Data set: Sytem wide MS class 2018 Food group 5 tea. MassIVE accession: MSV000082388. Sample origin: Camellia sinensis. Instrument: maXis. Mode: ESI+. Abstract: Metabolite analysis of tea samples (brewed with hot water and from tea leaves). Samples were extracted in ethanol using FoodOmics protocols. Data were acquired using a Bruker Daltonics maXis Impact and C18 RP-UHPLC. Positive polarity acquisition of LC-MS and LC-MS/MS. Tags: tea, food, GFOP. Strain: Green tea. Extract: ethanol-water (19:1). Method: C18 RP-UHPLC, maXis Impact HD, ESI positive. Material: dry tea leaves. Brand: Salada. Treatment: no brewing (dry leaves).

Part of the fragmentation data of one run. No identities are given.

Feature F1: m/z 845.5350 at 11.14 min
strong (>30%): 777.5516 778.5466
medium (5-30%): 497.3056 775.5841 779.5513 780.5562

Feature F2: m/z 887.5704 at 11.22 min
strong (>30%): 591.2599 592.2628 609.2715
medium (5-30%): 531.2413 549.2469 559.2361 593.2649 608.2654 610.2764 869.5585 870.5595 887.5709
weak (<5%): 548.2387 550.2507

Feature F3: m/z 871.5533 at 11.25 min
strong (>30%): 803.5668 804.5698 869.5593
medium (5-30%): 519.2971 591.2658 592.2633 805.5684
weak (<5%): 317.8701 804.4893

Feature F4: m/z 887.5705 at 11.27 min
strong (>30%): 591.2605 592.2631 609.2710
medium (5-30%): 531.2368 549.2491 559.2364 593.2666 608.2626 610.2737 869.5613 870.5608 887.5709
weak (<5%): 532.2428 548.2429 550.2556 560.2357 611.2780

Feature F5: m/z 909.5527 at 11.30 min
strong (>30%): 631.2534 632.2547 838.6388 909.5507
medium (5-30%): 537.2275 538.2291 555.2393 556.2417 581.2188 582.2148 587.2625 588.2646 613.2425 614.2493 633.2644 839.6391 840.6448

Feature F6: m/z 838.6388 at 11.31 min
strong (>30%): 838.6400
medium (5-30%): 662.6122
weak (<5%): 262.2546 280.2592 298.2745 463.2411 599.3788 663.6125 680.6159 773.5641 835.5911 836.5720

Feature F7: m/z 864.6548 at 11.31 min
strong (>30%): 864.6563
medium (5-30%): 861.4847
weak (<5%): 591.2576 592.2537 697.4808 698.4767 727.5928 862.4899

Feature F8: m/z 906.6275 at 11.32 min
strong (>30%): 631.2521 838.6379
medium (5-30%): 537.2282 538.2319 555.2366 556.2393 581.2170 587.2655 613.2404 632.2558 839.6464 840.6447
weak (<5%): 571.2286 582.2228 614.2326 633.2583

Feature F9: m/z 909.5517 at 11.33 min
strong (>30%): 631.2529 632.2568 838.6396 909.5508
medium (5-30%): 537.2266 538.2317 555.2377 556.2433 581.2162 582.2203 587.2646 613.2414 614.2451 633.2606 839.6404 840.6471
weak (<5%): 511.2417 513.2304 557.2440 569.2582 572.2305 588.2668

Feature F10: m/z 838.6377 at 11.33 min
strong (>30%): 838.6385
medium (5-30%): 662.6109
weak (<5%): 262.2520 280.2614 298.2844 613.4875 644.6051 663.6303 680.6232 835.5814

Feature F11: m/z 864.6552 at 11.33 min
strong (>30%): 864.6553
medium (5-30%): 861.4758
weak (<5%): 697.4798 862.4999

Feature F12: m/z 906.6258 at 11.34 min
strong (>30%): 631.2536 838.6390 839.6468
medium (5-30%): 537.2233 538.2366 555.2383 581.2113 587.2646 613.2429 614.2355 632.2610 840.6471
weak (<5%): 569.2712 582.2183 588.2651 633.2624 841.6352 860.6365

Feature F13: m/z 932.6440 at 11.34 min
strong (>30%): 864.6531 865.6588
medium (5-30%): 226.9513 861.4847 866.6617 867.6497 929.2252 930.2291 930.6132
weak (<5%): 862.4902

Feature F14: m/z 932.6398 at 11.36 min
strong (>30%): 864.6548 865.6572 929.2244 930.2267
medium (5-30%): 158.9642 226.9545 861.4787 862.4652 863.4872 866.6622 886.6232 930.6165 931.1252

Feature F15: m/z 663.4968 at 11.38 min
strong (>30%): 211.0932 617.4559 618.4604
medium (5-30%): 212.0939 255.1205 317.8735 368.9560 619.4581 663.4922
weak (<5%): 90.9771

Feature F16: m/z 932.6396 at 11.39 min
strong (>30%): 864.6550 865.6581
medium (5-30%): 861.4812 866.6586 929.2241 930.2299
weak (<5%): 226.9545 863.4909 886.6329 887.6385

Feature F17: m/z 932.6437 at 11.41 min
strong (>30%): 864.6558 865.6606
medium (5-30%): 861.4758 866.6659 867.6660
weak (<5%): 862.4755 886.6437 929.2169 930.2250

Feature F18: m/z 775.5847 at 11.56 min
strong (>30%): 773.5661 775.5837
medium (5-30%): 184.0725 317.8720 365.1934 367.2112 497.3068 523.3125 640.5054

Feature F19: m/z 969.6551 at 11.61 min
strong (>30%): 969.6480
medium (5-30%): 295.8928 685.3785 695.4744 713.4857
weak (<5%): 226.9471

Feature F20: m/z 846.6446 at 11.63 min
strong (>30%): 846.6464
medium (5-30%): 757.5759 774.5705 775.5846 780.5530

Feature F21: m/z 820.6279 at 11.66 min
strong (>30%): 820.6280
medium (5-30%): 262.2507 317.8734

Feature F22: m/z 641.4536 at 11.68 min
strong (>30%): 233.0759 641.4522
medium (5-30%): 234.0783
weak (<5%): 295.8940 311.2968 317.8759

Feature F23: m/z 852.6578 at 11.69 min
strong (>30%): 852.6551
medium (5-30%): 721.4772
weak (<5%): 226.9519 849.6346

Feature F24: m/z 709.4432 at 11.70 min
strong (>30%): 233.0757 641.4512 642.4593
medium (5-30%): 643.4608 709.4376
weak (<5%): 234.0779 705.7996 707.5208

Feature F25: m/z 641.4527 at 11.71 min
strong (>30%): 233.0759 641.4536
medium (5-30%): 234.0797 235.0959 639.5125

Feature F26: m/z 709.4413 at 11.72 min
strong (>30%): 233.0755 641.4506 642.4567
medium (5-30%): 607.3906 643.4537 709.4332
weak (<5%): 495.2628 551.3303 663.4459 707.4979

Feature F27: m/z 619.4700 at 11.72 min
strong (>30%): 211.0939 540.0104 619.4689
medium (5-30%): 212.0958 351.9601 352.9500 353.9555 393.9679 413.9808 455.9886 475.9874 477.9912 558.0179 617.4543

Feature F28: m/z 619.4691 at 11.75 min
strong (>30%): 211.0940 540.0071 619.4679
medium (5-30%): 291.9337 331.9508 351.9596 393.9744 413.9789 415.9746 475.9938 477.9884 495.9874 558.0114 616.5852 617.4579

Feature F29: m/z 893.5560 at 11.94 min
strong (>30%): 539.2427 540.2439 615.2574
medium (5-30%): 541.2474 616.2628 757.5837 893.5552
weak (<5%): 583.2299 614.2487 617.2626 758.5784

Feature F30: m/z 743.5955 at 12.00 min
strong (>30%): 335.2207 743.5959
medium (5-30%): 333.2043 336.2191 741.5850
weak (<5%): 334.2076 559.5123 741.5082

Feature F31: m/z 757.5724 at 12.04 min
strong (>30%): 755.5610 757.5746
medium (5-30%): 184.0707 347.1833 348.1923 349.2002 350.2024 351.2122
weak (<5%): 317.2065 331.1904 333.2011

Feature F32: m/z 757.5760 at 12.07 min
strong (>30%): 755.5616 757.5767
medium (5-30%): 184.0741 317.2024 347.1821 348.1890 349.2000 350.2053 351.2110 754.5363
weak (<5%): 591.4763

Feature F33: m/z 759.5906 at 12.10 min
strong (>30%): 349.1979 351.2141 756.5684 757.5722 759.5882
medium (5-30%): 184.0708 347.1823 348.1876 350.1964

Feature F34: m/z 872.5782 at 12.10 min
strong (>30%): 533.2544 592.2710 593.2790 868.6793 872.5792
medium (5-30%): 534.2583 594.2784 595.2804 869.6796

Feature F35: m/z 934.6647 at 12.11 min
strong (>30%): 866.6700 867.6771
medium (5-30%): 226.9514 863.4934 864.5002 868.6734
weak (<5%): 158.9640 865.4869 889.6505

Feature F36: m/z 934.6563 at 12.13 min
strong (>30%): 866.6740 867.6729
medium (5-30%): 226.9521 863.4942 864.4847 868.6761 888.6450
weak (<5%): 867.7729

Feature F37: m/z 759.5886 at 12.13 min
strong (>30%): 351.2167 756.5591 757.5785 759.5921
medium (5-30%): 184.0720 317.2110 347.1821 348.1899 349.2000 350.2041 352.2190 353.2282 755.5613

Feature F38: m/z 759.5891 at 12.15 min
strong (>30%): 351.2155 757.5784 759.5939
medium (5-30%): 184.0703 347.1871 348.1840 349.1944 755.5549 756.5645
weak (<5%): 352.2152

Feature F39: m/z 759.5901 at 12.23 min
strong (>30%): 351.2149 757.5732 759.5892
medium (5-30%): 184.0733 347.1867 349.1997 741.5784 756.5630
weak (<5%): 226.9526 319.2183 348.1868 352.2142 755.5661

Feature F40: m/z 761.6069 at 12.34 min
strong (>30%): 351.2144 353.2303 759.5891 761.6071
medium (5-30%): 317.8745 349.2045 352.2145 354.2352 691.5252 758.5817
weak (<5%): 321.2352
